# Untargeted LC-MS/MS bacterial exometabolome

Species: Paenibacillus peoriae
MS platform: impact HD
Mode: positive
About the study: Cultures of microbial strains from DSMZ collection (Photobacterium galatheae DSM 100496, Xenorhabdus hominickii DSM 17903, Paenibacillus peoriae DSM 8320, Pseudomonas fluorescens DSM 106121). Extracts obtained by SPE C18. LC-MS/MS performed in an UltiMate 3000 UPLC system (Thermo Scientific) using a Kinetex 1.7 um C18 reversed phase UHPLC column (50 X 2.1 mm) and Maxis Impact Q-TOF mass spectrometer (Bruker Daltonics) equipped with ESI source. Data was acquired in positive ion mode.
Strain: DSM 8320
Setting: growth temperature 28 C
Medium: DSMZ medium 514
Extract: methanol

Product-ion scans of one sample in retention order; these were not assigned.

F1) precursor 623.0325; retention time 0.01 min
623.032, int 100; 558.014, int 31; 541.004, int 10; 540.003, int 87; 477.984, int 32; 475.987, int 19; 457.977, int 4; 455.980, int 15; 415.964, int 11; 413.967, int 12; 393.960, int 17; 373.954, int 4; 353.942, int 4; 351.948, int 6; 331.939, int 7; 291.919, int 4; 289.925, int 6

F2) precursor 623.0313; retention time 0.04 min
623.031, int 100; 558.014, int 32; 541.005, int 11; 540.003, int 93; 477.983, int 32; 475.988, int 21; 457.977, int 5; 455.980, int 18; 415.962, int 13; 413.967, int 13; 395.954, int 4; 393.960, int 16; 351.946, int 7; 331.939, int 10; 289.924, int 5

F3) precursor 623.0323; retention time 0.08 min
623.032, int 100; 558.014, int 32; 541.006, int 9; 540.003, int 91; 477.983, int 31; 475.987, int 20; 457.976, int 5; 455.980, int 15; 415.964, int 12; 413.969, int 12; 393.960, int 18; 373.956, int 4; 353.944, int 5; 351.946, int 6; 331.940, int 7; 289.925, int 5

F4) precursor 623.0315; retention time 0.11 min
623.032, int 100; 559.017, int 4; 558.014, int 28; 541.005, int 9; 540.003, int 84; 477.983, int 31; 475.988, int 17; 457.978, int 4; 455.980, int 16; 415.963, int 12; 413.967, int 12; 395.957, int 4; 393.960, int 16; 353.942, int 5; 351.948, int 6; 331.940, int 8; 289.925, int 5; 125.952, int 4

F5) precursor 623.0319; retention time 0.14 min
623.032, int 100; 559.015, int 4; 558.015, int 29; 541.004, int 8; 540.002, int 85; 477.983, int 33; 475.987, int 18; 457.978, int 6; 455.980, int 14; 415.963, int 10; 413.968, int 11; 393.960, int 17; 353.943, int 4; 351.946, int 6; 331.939, int 9; 289.925, int 4

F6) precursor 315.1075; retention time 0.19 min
292.970, int 5; 194.969, int 4; 150.027, int 7; 149.025, int 100; 134.959, int 5; 116.944, int 5; 104.990, int 38; 98.931, int 16

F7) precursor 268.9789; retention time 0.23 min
212.086, int 12; 211.082, int 100; 210.097, int 9; 183.084, int 13; 165.070, int 18; 141.030, int 24; 110.027, int 4; 104.949, int 30

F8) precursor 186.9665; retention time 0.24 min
162.007, int 6; 143.997, int 7; 143.000, int 6; 138.991, int 89; 137.993, int 66; 136.992, int 31; 120.977, int 100; 119.980, int 94; 118.978, int 33; 112.960, int 17; 111.964, int 11; 104.949, int 32; 102.962, int 67; 101.966, int 43; 100.964, int 26; 84.948, int 6; 84.032, int 7; 70.013, int 7

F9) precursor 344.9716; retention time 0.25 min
303.086, int 20; 301.069, int 18; 278.989, int 18; 277.052, int 15; 263.010, int 15; 262.963, int 26; 262.011, int 15; 261.010, int 84; 187.080, int 15; 155.049, int 26; 129.064, int 41; 127.048, int 27; 118.045, int 24; 116.945, int 25; 104.948, int 100; 98.930, int 34; 84.034, int 16; 70.014, int 22

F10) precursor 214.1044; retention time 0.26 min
214.105, int 8; 156.051, int 7; 155.048, int 100; 127.048, int 68; 112.993, int 8; 99.020, int 5; 98.015, int 40; 84.992, int 26; 70.013, int 8

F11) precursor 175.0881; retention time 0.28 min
175.087, int 9; 152.969, int 6; 136.992, int 13; 135.963, int 7; 134.959, int 22; 132.997, int 6; 130.059, int 33; 118.977, int 12; 117.031, int 6; 116.946, int 44; 116.030, int 10; 112.045, int 9; 100.965, int 7; 98.930, int 42; 72.029, int 6; 70.996, int 6; 70.013, int 100; 67.996, int 7

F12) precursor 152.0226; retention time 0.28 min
152.022, int 33; 135.995, int 7; 134.993, int 100; 134.009, int 12; 128.006, int 10; 109.993, int 55; 106.992, int 6; 92.962, int 7; 79.975, int 5

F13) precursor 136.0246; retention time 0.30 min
136.025, int 53; 119.998, int 7; 118.995, int 100; 109.009, int 6; 93.994, int 7; 91.978, int 21

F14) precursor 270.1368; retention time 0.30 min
270.137, int 12; 212.085, int 9; 211.082, int 100; 210.098, int 7; 183.084, int 13; 165.070, int 15; 141.030, int 20; 137.009, int 11; 136.025, int 37; 120.041, int 5; 110.029, int 21

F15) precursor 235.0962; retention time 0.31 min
235.096, int 48; 217.083, int 8; 207.098, int 7; 166.029, int 4; 162.070, int 12; 154.040, int 6; 111.033, int 5; 110.029, int 100; 98.931, int 5; 92.999, int 5; 83.012, int 6; 82.004, int 8; 70.013, int 5

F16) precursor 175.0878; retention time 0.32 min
167.062, int 13; 156.045, int 25; 152.974, int 16; 150.935, int 22; 136.992, int 16; 134.959, int 32; 130.060, int 16; 120.041, int 10; 116.945, int 38; 114.050, int 14; 110.029, int 100; 98.931, int 77; 92.999, int 11; 86.049, int 20; 84.032, int 13; 82.017, int 18; 72.030, int 31; 70.013, int 59

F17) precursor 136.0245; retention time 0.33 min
136.025, int 51; 119.998, int 7; 118.995, int 100; 109.993, int 6; 109.009, int 5; 93.994, int 7; 91.978, int 19

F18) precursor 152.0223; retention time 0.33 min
152.023, int 39; 135.996, int 6; 134.993, int 100; 134.008, int 9; 128.007, int 13; 109.992, int 53; 109.008, int 4; 106.992, int 7; 92.962, int 4

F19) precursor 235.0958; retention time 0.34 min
235.096, int 39; 217.083, int 6; 207.098, int 6; 166.030, int 5; 162.070, int 13; 154.040, int 5; 152.023, int 6; 146.025, int 10; 120.999, int 4; 111.031, int 5; 110.029, int 100; 92.998, int 5; 84.033, int 5; 83.012, int 5; 82.004, int 7; 70.014, int 8

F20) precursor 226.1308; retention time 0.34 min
226.131, int 7; 210.106, int 9; 209.102, int 100; 181.104, int 20; 169.066, int 7; 155.043, int 5; 154.040, int 61; 153.032, int 10; 141.066, int 8; 136.075, int 4; 126.036, int 6; 125.032, int 98; 112.034, int 7; 98.015, int 7; 84.032, int 17; 70.013, int 14

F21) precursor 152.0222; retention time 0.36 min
152.023, int 40; 135.995, int 7; 134.993, int 100; 134.009, int 9; 128.006, int 12; 127.049, int 11; 109.992, int 53; 106.992, int 6; 92.962, int 5; 82.016, int 9; 79.975, int 5; 70.013, int 17

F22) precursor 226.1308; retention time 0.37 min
226.131, int 7; 210.106, int 10; 209.103, int 100; 181.104, int 19; 155.043, int 5; 154.040, int 60; 153.031, int 10; 136.075, int 4; 126.036, int 6; 125.032, int 94; 112.034, int 6; 110.029, int 6; 98.015, int 4; 84.033, int 13; 70.013, int 14

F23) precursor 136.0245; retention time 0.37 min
136.025, int 50; 119.997, int 7; 118.995, int 100; 109.007, int 4; 93.994, int 6; 91.978, int 19

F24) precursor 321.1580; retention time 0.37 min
312.151, int 71; 272.153, int 21; 256.127, int 15; 255.124, int 100; 249.124, int 50; 244.144, int 19; 226.095, int 15; 215.089, int 17; 212.114, int 15; 175.088, int 54; 169.066, int 18; 158.059, int 23; 155.048, int 49; 145.025, int 16; 141.066, int 35; 127.048, int 68; 117.025, int 27; 70.013, int 63

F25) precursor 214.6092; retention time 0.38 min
185.074, int 9; 175.088, int 94; 158.059, int 36; 155.048, int 51; 152.047, int 11; 150.934, int 23; 140.046, int 20; 136.025, int 19; 132.921, int 17; 130.059, int 18; 127.048, int 74; 126.035, int 9; 125.032, int 21; 116.029, int 62; 112.045, int 15; 84.033, int 9; 72.029, int 48; 70.013, int 100

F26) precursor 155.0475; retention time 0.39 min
155.048, int 100; 153.031, int 4; 128.052, int 3; 127.048, int 46; 110.018, int 4; 99.047, int 11; 98.014, int 7; 84.992, int 14; 83.023, int 4; 82.016, int 45; 80.000, int 3; 71.016, int 3; 70.013, int 67

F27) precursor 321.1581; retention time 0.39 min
312.151, int 66; 301.170, int 14; 272.151, int 18; 255.124, int 100; 249.124, int 42; 244.144, int 22; 226.095, int 16; 215.088, int 14; 212.114, int 15; 175.089, int 50; 169.067, int 16; 158.059, int 23; 155.048, int 50; 145.025, int 19; 141.066, int 36; 127.048, int 63; 117.025, int 25; 70.013, int 63

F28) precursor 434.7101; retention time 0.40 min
428.236, int 24; 427.232, int 100; 414.188, int 32; 361.671, int 26; 313.141, int 28; 244.107, int 71; 242.090, int 23; 214.102, int 40; 197.075, int 61; 171.045, int 44; 169.066, int 28; 155.047, int 39; 143.046, int 18; 141.066, int 23; 129.064, int 23; 127.048, int 16; 86.013, int 38; 70.013, int 52

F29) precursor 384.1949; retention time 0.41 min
372.213, int 37; 320.664, int 30; 320.162, int 100; 301.170, int 85; 244.144, int 71; 235.119, int 18; 226.131, int 18; 226.095, int 24; 171.045, int 67; 169.066, int 18; 155.048, int 46; 147.078, int 22; 143.046, int 49; 129.064, int 22; 127.048, int 35; 101.027, int 39; 86.012, int 51; 70.013, int 27

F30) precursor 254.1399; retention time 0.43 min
254.141, int 9; 196.088, int 9; 195.085, int 100; 194.101, int 5; 167.086, int 27; 125.032, int 20; 98.015, int 10

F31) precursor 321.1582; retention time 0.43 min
312.150, int 72; 272.153, int 25; 261.103, int 57; 255.124, int 100; 249.124, int 45; 233.106, int 20; 215.090, int 21; 175.088, int 62; 169.067, int 20; 166.054, int 47; 158.059, int 27; 155.047, int 63; 141.066, int 39; 129.063, int 23; 127.048, int 67; 120.040, int 62; 117.025, int 27; 70.013, int 69

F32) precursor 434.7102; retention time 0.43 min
428.233, int 24; 427.234, int 100; 414.190, int 30; 313.140, int 24; 280.008, int 30; 244.108, int 75; 242.091, int 35; 214.102, int 40; 197.076, int 67; 189.058, int 23; 171.045, int 43; 169.065, int 32; 155.048, int 50; 141.066, int 30; 129.064, int 49; 127.047, int 31; 86.012, int 42; 70.013, int 73

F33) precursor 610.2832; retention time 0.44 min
610.283, int 66; 554.265, int 7; 553.259, int 22; 457.207, int 7; 456.202, int 26; 422.195, int 21; 343.149, int 6; 325.136, int 20; 287.125, int 17; 286.122, int 100; 268.110, int 21; 250.097, int 9; 189.058, int 41; 171.045, int 13; 156.050, int 8; 155.048, int 65; 127.048, int 61; 70.013, int 9

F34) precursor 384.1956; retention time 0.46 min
372.213, int 41; 320.665, int 32; 320.162, int 97; 302.174, int 19; 301.171, int 100; 268.109, int 18; 244.144, int 88; 226.131, int 19; 226.095, int 33; 171.045, int 66; 155.048, int 53; 147.078, int 27; 143.045, int 59; 129.064, int 27; 127.048, int 42; 101.027, int 50; 86.012, int 56; 70.013, int 30

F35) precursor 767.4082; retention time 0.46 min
767.408, int 100; 641.351, int 2; 640.349, int 11; 639.346, int 32; 597.334, int 3; 526.296, int 5; 524.243, int 3; 470.276, int 2; 469.271, int 10; 467.218, int 2; 396.179, int 6; 339.152, int 4; 302.173, int 2; 301.171, int 13; 244.144, int 5; 226.096, int 2; 171.045, int 2; 155.047, int 2

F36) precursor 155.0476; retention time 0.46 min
155.048, int 100; 153.032, int 5; 150.935, int 9; 132.920, int 8; 127.047, int 29; 112.033, int 4; 99.047, int 13; 98.015, int 6; 97.030, int 4; 90.901, int 8; 84.991, int 10; 84.033, int 4; 83.023, int 8; 82.017, int 30; 80.000, int 5; 72.886, int 7; 71.016, int 5; 70.013, int 52

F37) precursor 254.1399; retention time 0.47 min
254.141, int 9; 197.101, int 17; 196.088, int 9; 195.085, int 100; 194.100, int 7; 169.102, int 12; 167.086, int 30; 152.073, int 5; 125.032, int 21; 98.015, int 14

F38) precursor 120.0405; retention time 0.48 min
120.040, int 19; 118.024, int 19; 105.002, int 23; 104.015, int 10; 103.011, int 100; 102.002, int 10; 95.004, int 13; 92.012, int 7; 91.008, int 50; 80.984, int 4; 76.989, int 12

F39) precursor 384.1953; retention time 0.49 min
372.213, int 42; 320.664, int 33; 320.162, int 98; 301.170, int 100; 268.109, int 20; 244.144, int 88; 226.131, int 23; 226.094, int 31; 171.045, int 71; 155.048, int 62; 147.077, int 27; 143.046, int 55; 141.066, int 20; 129.064, int 33; 127.048, int 54; 101.027, int 48; 86.013, int 55; 70.013, int 38

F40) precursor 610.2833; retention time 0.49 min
610.284, int 71; 554.263, int 7; 553.258, int 20; 485.230, int 9; 456.202, int 29; 422.195, int 19; 325.136, int 20; 301.134, int 7; 287.126, int 16; 286.122, int 100; 268.111, int 20; 250.097, int 10; 244.108, int 10; 189.058, int 47; 171.045, int 14; 155.048, int 67; 127.048, int 61; 70.013, int 9

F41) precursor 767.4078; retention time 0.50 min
767.409, int 100; 641.347, int 2; 640.351, int 10; 639.347, int 28; 597.337, int 3; 526.296, int 5; 524.245, int 3; 470.278, int 2; 469.271, int 9; 396.178, int 6; 339.150, int 3; 311.155, int 2; 301.171, int 13; 244.144, int 7; 226.093, int 2; 189.058, int 4; 171.047, int 3; 155.048, int 3

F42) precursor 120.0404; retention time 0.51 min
120.040, int 12; 118.024, int 15; 105.001, int 26; 104.013, int 16; 103.011, int 100; 102.003, int 11; 95.003, int 7; 93.022, int 8; 91.007, int 85; 80.984, int 8; 77.993, int 5; 76.989, int 23

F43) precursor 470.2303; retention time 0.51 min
455.229, int 100; 427.233, int 80; 397.191, int 31; 362.173, int 26; 361.671, int 71; 315.150, int 43; 313.141, int 44; 244.108, int 27; 226.096, int 30; 214.102, int 32; 197.075, int 45; 187.078, int 42; 171.045, int 41; 169.066, int 29; 155.048, int 52; 147.041, int 82; 127.048, int 26; 70.013, int 43

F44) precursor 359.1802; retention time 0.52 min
190.061, int 7; 189.058, int 100; 143.082, int 29; 129.064, int 4; 86.049, int 13; 86.012, int 33

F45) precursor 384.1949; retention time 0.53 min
372.212, int 41; 320.664, int 26; 320.162, int 97; 301.171, int 100; 244.143, int 86; 226.132, int 23; 226.095, int 29; 171.045, int 64; 169.066, int 20; 155.048, int 55; 147.078, int 27; 143.046, int 61; 129.064, int 34; 129.027, int 22; 127.048, int 48; 101.027, int 48; 86.012, int 52; 70.013, int 33

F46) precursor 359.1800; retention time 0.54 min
190.061, int 7; 189.058, int 100; 143.082, int 27; 86.049, int 11; 86.012, int 30

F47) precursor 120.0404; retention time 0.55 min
120.040, int 10; 118.024, int 9; 105.003, int 21; 104.015, int 9; 103.010, int 100; 102.004, int 12; 95.003, int 12; 91.008, int 54; 76.990, int 7

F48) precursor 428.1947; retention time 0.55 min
329.178, int 46; 312.151, int 23; 278.130, int 24; 272.153, int 9; 260.104, int 8; 255.124, int 20; 189.058, int 100; 187.042, int 27; 175.087, int 13; 171.082, int 24; 171.045, int 10; 159.043, int 60; 155.048, int 20; 141.030, int 37; 127.048, int 19; 102.011, int 20; 86.013, int 11; 70.013, int 13

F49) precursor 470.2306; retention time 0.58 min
455.229, int 100; 427.232, int 69; 397.191, int 33; 361.670, int 54; 315.152, int 41; 244.107, int 45; 226.095, int 54; 214.102, int 38; 197.075, int 51; 189.058, int 53; 187.079, int 58; 173.061, int 34; 171.046, int 51; 169.065, int 42; 155.048, int 75; 147.041, int 87; 127.048, int 48; 70.013, int 55

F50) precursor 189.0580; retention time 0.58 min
189.059, int 6; 141.029, int 4; 132.065, int 8; 130.046, int 5; 120.970, int 6; 110.030, int 8; 87.017, int 4; 86.049, int 39; 86.012, int 100; 84.990, int 6; 84.033, int 14; 67.997, int 19

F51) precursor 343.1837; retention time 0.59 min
329.179, int 8; 255.125, int 7; 244.107, int 28; 227.078, int 5; 188.081, int 9; 187.079, int 100; 175.089, int 5; 173.061, int 19; 156.049, int 4; 155.048, int 44; 143.082, int 9; 129.064, int 8; 127.048, int 57; 116.030, int 16; 110.029, int 6; 86.049, int 5; 72.029, int 10; 70.013, int 27

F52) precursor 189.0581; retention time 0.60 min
121.039, int 5; 120.040, int 9; 110.027, int 8; 87.018, int 6; 86.049, int 18; 86.012, int 100; 84.031, int 8; 67.996, int 19

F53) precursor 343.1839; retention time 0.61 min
329.179, int 6; 312.151, int 4; 255.124, int 7; 244.107, int 31; 227.080, int 7; 188.082, int 8; 187.079, int 100; 175.088, int 5; 173.061, int 22; 157.064, int 5; 155.048, int 45; 143.082, int 10; 129.064, int 10; 127.048, int 59; 116.030, int 23; 110.029, int 7; 72.029, int 11; 70.013, int 30

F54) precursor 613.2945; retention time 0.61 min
613.294, int 96; 542.254, int 18; 486.233, int 22; 485.231, int 73; 456.201, int 25; 370.160, int 25; 352.149, int 23; 301.134, int 56; 286.122, int 48; 244.107, int 100; 242.092, int 27; 226.094, int 33; 189.058, int 50; 171.046, int 22; 169.066, int 18; 155.048, int 60; 127.048, int 34; 70.013, int 20

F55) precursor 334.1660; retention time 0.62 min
329.179, int 24; 312.151, int 20; 255.125, int 33; 189.058, int 100; 175.088, int 15; 171.044, int 21; 156.043, int 11; 155.048, int 21; 153.068, int 33; 149.025, int 17; 143.082, int 12; 143.046, int 44; 136.039, int 12; 127.048, int 33; 120.041, int 37; 86.049, int 11; 86.013, int 25; 70.014, int 25

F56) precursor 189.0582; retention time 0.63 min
189.058, int 8; 132.063, int 4; 110.029, int 7; 86.048, int 23; 86.012, int 100; 84.035, int 5; 70.012, int 5; 67.996, int 20

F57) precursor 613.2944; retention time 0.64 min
613.294, int 82; 542.255, int 16; 538.258, int 15; 486.233, int 16; 485.230, int 62; 456.203, int 21; 370.160, int 28; 352.150, int 19; 301.134, int 50; 286.122, int 36; 244.107, int 100; 242.091, int 24; 226.095, int 29; 224.079, int 16; 189.058, int 34; 171.046, int 16; 155.048, int 46; 127.048, int 28

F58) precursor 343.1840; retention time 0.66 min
329.179, int 11; 272.145, int 12; 255.124, int 14; 244.107, int 23; 215.114, int 58; 187.079, int 64; 175.088, int 10; 173.061, int 100; 155.047, int 57; 143.082, int 44; 143.046, int 11; 129.064, int 16; 127.048, int 76; 116.030, int 88; 110.028, int 20; 86.049, int 14; 72.030, int 19; 70.013, int 62

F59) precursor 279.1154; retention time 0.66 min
200.044, int 6; 175.089, int 4; 175.056, int 4; 137.042, int 9; 136.038, int 100; 129.064, int 4; 120.041, int 13; 119.009, int 20; 116.945, int 5; 116.030, int 31; 98.930, int 6; 91.008, int 20; 70.013, int 7

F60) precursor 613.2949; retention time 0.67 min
613.296, int 84; 485.231, int 76; 484.235, int 33; 456.202, int 56; 454.223, int 28; 370.162, int 24; 352.151, int 22; 301.134, int 55; 286.122, int 80; 268.110, int 27; 244.107, int 100; 242.091, int 30; 226.095, int 33; 189.058, int 48; 171.044, int 35; 155.048, int 70; 127.048, int 35; 70.014, int 29

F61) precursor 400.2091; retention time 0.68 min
301.134, int 20; 244.107, int 42; 226.095, int 21; 189.058, int 9; 173.061, int 16; 171.045, int 12; 169.101, int 28; 169.066, int 25; 157.064, int 13; 155.048, int 100; 143.045, int 12; 141.066, int 21; 129.064, int 50; 127.048, int 69; 116.030, int 10; 86.049, int 17; 86.012, int 17; 70.013, int 34

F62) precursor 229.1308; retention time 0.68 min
229.132, int 5; 181.066, int 4; 125.031, int 4; 116.030, int 20; 110.029, int 8; 86.049, int 48; 84.033, int 9; 70.013, int 100; 69.017, int 7

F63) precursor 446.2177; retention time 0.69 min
277.104, int 15; 276.101, int 100; 258.088, int 15; 189.057, int 6; 171.045, int 47; 163.039, int 8; 145.025, int 7; 143.082, int 24; 143.046, int 38; 86.049, int 9; 86.012, int 38

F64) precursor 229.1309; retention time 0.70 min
229.133, int 4; 181.068, int 5; 141.067, int 8; 130.050, int 4; 129.064, int 6; 125.033, int 4; 116.030, int 39; 110.028, int 5; 86.049, int 58; 84.032, int 15; 70.013, int 100; 69.018, int 5

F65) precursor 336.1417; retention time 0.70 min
190.061, int 8; 189.059, int 100; 177.072, int 4; 156.042, int 5; 155.048, int 4; 143.046, int 5; 129.063, int 5; 127.048, int 5; 121.045, int 5; 120.040, int 68; 110.029, int 6; 103.011, int 4; 86.049, int 5; 86.012, int 40; 70.013, int 7

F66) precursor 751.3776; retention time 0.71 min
751.377, int 100; 526.294, int 5; 508.211, int 2; 469.271, int 6; 451.187, int 6; 423.190, int 2; 380.146, int 7; 352.149, int 3; 302.173, int 4; 301.170, int 18; 283.086, int 7; 244.144, int 12; 226.131, int 3; 226.095, int 3; 189.058, int 2; 155.048, int 3; 147.077, int 2; 129.063, int 2

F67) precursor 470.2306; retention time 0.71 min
468.201, int 17; 455.230, int 20; 427.232, int 16; 361.672, int 15; 301.135, int 100; 286.121, int 15; 244.107, int 85; 226.095, int 65; 189.058, int 15; 173.061, int 21; 171.081, int 16; 169.066, int 25; 155.048, int 88; 147.041, int 24; 143.082, int 20; 141.066, int 15; 127.048, int 41; 70.013, int 23

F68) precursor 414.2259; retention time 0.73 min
353.170, int 10; 245.111, int 9; 244.108, int 58; 227.078, int 7; 226.095, int 6; 189.058, int 10; 188.082, int 9; 187.079, int 100; 171.082, int 13; 171.046, int 5; 156.050, int 6; 155.048, int 70; 143.082, int 39; 129.064, int 6; 128.052, int 5; 127.048, int 68; 72.029, int 6; 70.014, int 15

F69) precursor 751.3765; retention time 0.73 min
751.377, int 100; 526.295, int 5; 508.212, int 3; 469.271, int 6; 451.186, int 7; 380.146, int 7; 352.149, int 3; 302.174, int 3; 301.170, int 18; 283.085, int 7; 276.100, int 2; 244.143, int 13; 226.131, int 3; 226.095, int 3; 226.058, int 2; 155.048, int 3; 147.079, int 2; 127.048, int 2

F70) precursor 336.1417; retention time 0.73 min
190.061, int 9; 189.058, int 100; 143.045, int 6; 127.048, int 4; 121.044, int 6; 120.041, int 71; 86.012, int 39; 70.013, int 5

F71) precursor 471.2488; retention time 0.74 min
301.135, int 58; 245.110, int 10; 244.107, int 71; 226.095, int 48; 198.097, int 10; 197.075, int 10; 189.059, int 10; 173.061, int 11; 171.082, int 14; 171.045, int 17; 169.066, int 25; 156.050, int 10; 155.048, int 100; 147.041, int 11; 143.082, int 29; 141.066, int 16; 127.048, int 58; 70.013, int 18

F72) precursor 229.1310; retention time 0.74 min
211.088, int 12; 175.088, int 7; 142.069, int 7; 141.066, int 49; 129.062, int 8; 125.032, int 6; 120.041, int 7; 116.030, int 100; 113.066, int 28; 112.994, int 9; 110.028, int 10; 96.035, int 7; 86.049, int 78; 84.991, int 13; 84.032, int 17; 83.994, int 6; 72.029, int 15; 70.013, int 84

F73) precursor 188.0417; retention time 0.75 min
170.029, int 10; 155.027, int 5; 146.025, int 32; 144.044, int 28; 143.037, int 82; 142.029, int 29; 119.028, int 6; 118.025, int 100; 117.017, int 17; 116.019, int 7; 115.013, int 42; 91.008, int 22

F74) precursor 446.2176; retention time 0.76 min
277.103, int 14; 276.100, int 100; 258.088, int 18; 205.056, int 8; 189.058, int 4; 172.048, int 4; 171.081, int 8; 171.045, int 45; 163.039, int 10; 148.026, int 7; 145.025, int 5; 143.082, int 36; 143.046, int 36; 86.049, int 9; 86.012, int 34
